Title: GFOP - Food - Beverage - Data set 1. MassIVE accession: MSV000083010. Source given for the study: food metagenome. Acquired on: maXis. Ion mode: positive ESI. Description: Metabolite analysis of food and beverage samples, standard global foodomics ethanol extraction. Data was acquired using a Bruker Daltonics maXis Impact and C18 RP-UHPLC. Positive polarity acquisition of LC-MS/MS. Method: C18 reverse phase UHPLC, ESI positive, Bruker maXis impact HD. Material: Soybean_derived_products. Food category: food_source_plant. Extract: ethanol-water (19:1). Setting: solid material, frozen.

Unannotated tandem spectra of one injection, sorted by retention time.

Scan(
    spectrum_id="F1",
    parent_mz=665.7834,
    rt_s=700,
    peaks={649.395: 59, 563.363: 54, 505.317: 100, 467.292: 64, 447.282: 86, 438.281: 70, 409.250: 61, 389.242: 63, 380.240: 57, 351.215: 71}
)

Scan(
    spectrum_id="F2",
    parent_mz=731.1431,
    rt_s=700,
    peaks={731.139: 100, 682.143: 5, 424.256: 4, 335.209: 4, 195.002: 8, 184.069: 10}
)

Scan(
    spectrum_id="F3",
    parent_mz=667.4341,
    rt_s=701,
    peaks={667.434: 100, 665.516: 1, 621.404: 2, 563.358: 1, 525.326: 1, 505.325: 2, 496.318: 1, 467.296: 1, 447.284: 2, 438.772: 2, 438.281: 2, 409.762: 1, 409.254: 2, 389.238: 2, 380.238: 2, 371.230: 2, 351.215: 2, 117.090: 1}
)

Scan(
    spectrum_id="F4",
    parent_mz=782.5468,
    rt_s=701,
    peaks={782.547: 37, 724.475: 12, 723.477: 23, 600.493: 7, 599.482: 19, 577.503: 13, 184.068: 100, 146.977: 25}
)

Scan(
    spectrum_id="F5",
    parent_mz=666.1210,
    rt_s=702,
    peaks={664.405: 38, 651.414: 63, 621.399: 93, 563.362: 41, 505.312: 65, 497.326: 45, 496.315: 54, 467.291: 38, 448.294: 38, 447.284: 71, 438.273: 39, 380.738: 41, 380.236: 100, 371.233: 38, 117.089: 61}
)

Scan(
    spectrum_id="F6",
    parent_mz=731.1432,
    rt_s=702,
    peaks={731.142: 100, 727.944: 3, 475.289: 2, 379.220: 4, 335.207: 3, 184.068: 4}
)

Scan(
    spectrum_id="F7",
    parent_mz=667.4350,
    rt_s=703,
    peaks={667.436: 100, 621.409: 2, 563.368: 2, 554.853: 1, 525.342: 1, 505.316: 2, 496.321: 1, 495.314: 1, 467.293: 2, 447.282: 2, 443.263: 1, 438.780: 1, 438.275: 1, 409.257: 2, 390.240: 1, 389.237: 3, 380.233: 2, 351.209: 2, 342.215: 1, 331.201: 1, 322.200: 1, 313.189: 1, 186.121: 1, 87.042: 1}
)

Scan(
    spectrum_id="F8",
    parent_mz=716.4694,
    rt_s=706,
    peaks={716.468: 100, 668.124: 2, 667.776: 2, 621.476: 2}
)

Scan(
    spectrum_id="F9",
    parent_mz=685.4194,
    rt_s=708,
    peaks={685.419: 100, 682.784: 1, 682.447: 1, 682.110: 1, 667.445: 1}
)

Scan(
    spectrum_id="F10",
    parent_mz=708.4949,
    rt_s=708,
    peaks={665.441: 6, 664.439: 43, 663.438: 86, 609.380: 10, 608.381: 39, 607.377: 100, 553.315: 6, 552.319: 30, 551.316: 91, 496.257: 15, 495.252: 49, 439.191: 11}
)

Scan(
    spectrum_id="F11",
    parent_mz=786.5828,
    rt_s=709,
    peaks={786.583: 12, 783.550: 7, 724.482: 5, 600.494: 5, 185.071: 5, 184.069: 100, 146.977: 7, 125.082: 5, 124.084: 21}
)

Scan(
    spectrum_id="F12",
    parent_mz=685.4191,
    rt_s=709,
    peaks={685.419: 100}
)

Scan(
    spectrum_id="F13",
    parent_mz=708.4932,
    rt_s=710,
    peaks={705.464: 7, 665.448: 8, 664.441: 37, 663.437: 80, 609.386: 7, 608.380: 35, 607.376: 100, 553.320: 8, 552.316: 28, 551.315: 92, 497.260: 5, 496.262: 20, 495.253: 68, 439.195: 10}
)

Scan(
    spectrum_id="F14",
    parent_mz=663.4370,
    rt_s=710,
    peaks={663.436: 17, 607.375: 51, 552.318: 25, 551.315: 95, 496.314: 12, 496.256: 36, 495.249: 100, 447.289: 15, 440.193: 12, 439.195: 33}
)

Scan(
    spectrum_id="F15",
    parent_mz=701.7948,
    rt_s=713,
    peaks={701.795: 100, 409.257: 2}
)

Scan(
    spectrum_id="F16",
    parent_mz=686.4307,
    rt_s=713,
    peaks={686.434: 100, 684.452: 3, 683.387: 4, 671.088: 6, 670.743: 5, 649.403: 3, 591.359: 3, 452.277: 5, 447.280: 3, 389.244: 4}
)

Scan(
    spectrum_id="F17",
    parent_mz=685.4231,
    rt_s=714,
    peaks={685.419: 100, 683.422: 13, 671.101: 10, 394.232: 7}
)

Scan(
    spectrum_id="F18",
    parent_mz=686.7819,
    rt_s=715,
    peaks={686.782: 100, 671.424: 4, 671.127: 2, 670.759: 3, 632.411: 2, 533.315: 2, 505.323: 3, 438.268: 3, 389.249: 2}
)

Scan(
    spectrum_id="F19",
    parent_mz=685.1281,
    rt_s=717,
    peaks={683.423: 78, 681.454: 59, 670.762: 78, 621.412: 62, 615.480: 100, 563.359: 67, 505.329: 79, 496.823: 60, 496.315: 72, 467.296: 76, 447.294: 74, 438.282: 81, 409.256: 57, 380.238: 65, 117.089: 69}
)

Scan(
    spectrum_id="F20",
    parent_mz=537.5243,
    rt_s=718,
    peaks={537.518: 4, 300.304: 5, 299.298: 24, 283.275: 19, 282.272: 100, 281.289: 13}
)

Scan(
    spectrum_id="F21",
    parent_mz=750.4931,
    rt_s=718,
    peaks={750.490: 100, 615.482: 7}
)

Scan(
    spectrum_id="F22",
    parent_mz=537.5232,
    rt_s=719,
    peaks={299.299: 22, 283.276: 16, 282.272: 100, 281.289: 16}
)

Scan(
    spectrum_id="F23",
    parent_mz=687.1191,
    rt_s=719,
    peaks={687.119: 100, 685.416: 7, 621.412: 1, 617.491: 1, 616.481: 7, 615.484: 4, 563.357: 2, 559.515: 2, 525.333: 1, 505.331: 3, 496.820: 2, 496.319: 3, 468.302: 1, 467.299: 1, 447.280: 1, 438.282: 2, 409.259: 2, 389.241: 2, 380.240: 1, 351.208: 1, 186.120: 1}
)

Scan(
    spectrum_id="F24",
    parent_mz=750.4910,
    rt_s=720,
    peaks={750.491: 100, 747.478: 3, 617.489: 5, 616.487: 15, 615.482: 36}
)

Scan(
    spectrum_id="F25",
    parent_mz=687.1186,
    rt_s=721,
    peaks={687.120: 100, 685.424: 10, 680.464: 1, 679.448: 1, 621.407: 1, 617.487: 2, 616.486: 7, 615.485: 4, 563.373: 1, 525.333: 1, 505.323: 2, 496.317: 1, 467.801: 1, 467.320: 1, 447.282: 2, 438.780: 2, 438.275: 2, 429.272: 1, 423.248: 1, 409.258: 2, 408.262: 1, 389.242: 3, 380.738: 1, 380.234: 1, 371.231: 1}
)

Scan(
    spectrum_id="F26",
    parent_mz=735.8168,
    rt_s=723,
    peaks={735.817: 100, 686.788: 4, 599.483: 4, 438.273: 5, 184.070: 5}
)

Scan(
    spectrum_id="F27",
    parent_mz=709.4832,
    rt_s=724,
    peaks={706.457: 11, 706.125: 14, 705.794: 10, 687.783: 6, 687.454: 9, 687.111: 12, 686.788: 10, 643.500: 9, 642.500: 44, 641.497: 100}
)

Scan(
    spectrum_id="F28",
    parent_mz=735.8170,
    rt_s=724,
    peaks={735.819: 100, 733.523: 3, 687.117: 4, 599.497: 4, 511.822: 4, 419.245: 3, 184.071: 6}
)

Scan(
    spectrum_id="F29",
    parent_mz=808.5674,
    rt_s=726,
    peaks={808.566: 100, 751.489: 7, 750.493: 32, 749.495: 58, 749.414: 4, 641.498: 10, 627.511: 5, 626.509: 31, 625.508: 61, 623.479: 4, 604.529: 12, 603.527: 28, 467.240: 6, 146.978: 91, 86.095: 9}
)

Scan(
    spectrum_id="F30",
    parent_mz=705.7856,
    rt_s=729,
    peaks={705.786: 100, 690.791: 8, 690.452: 8, 687.129: 5, 671.103: 5, 649.395: 5, 642.502: 37, 641.497: 93, 551.324: 7, 539.335: 6, 510.310: 8, 481.310: 10, 452.279: 5}
)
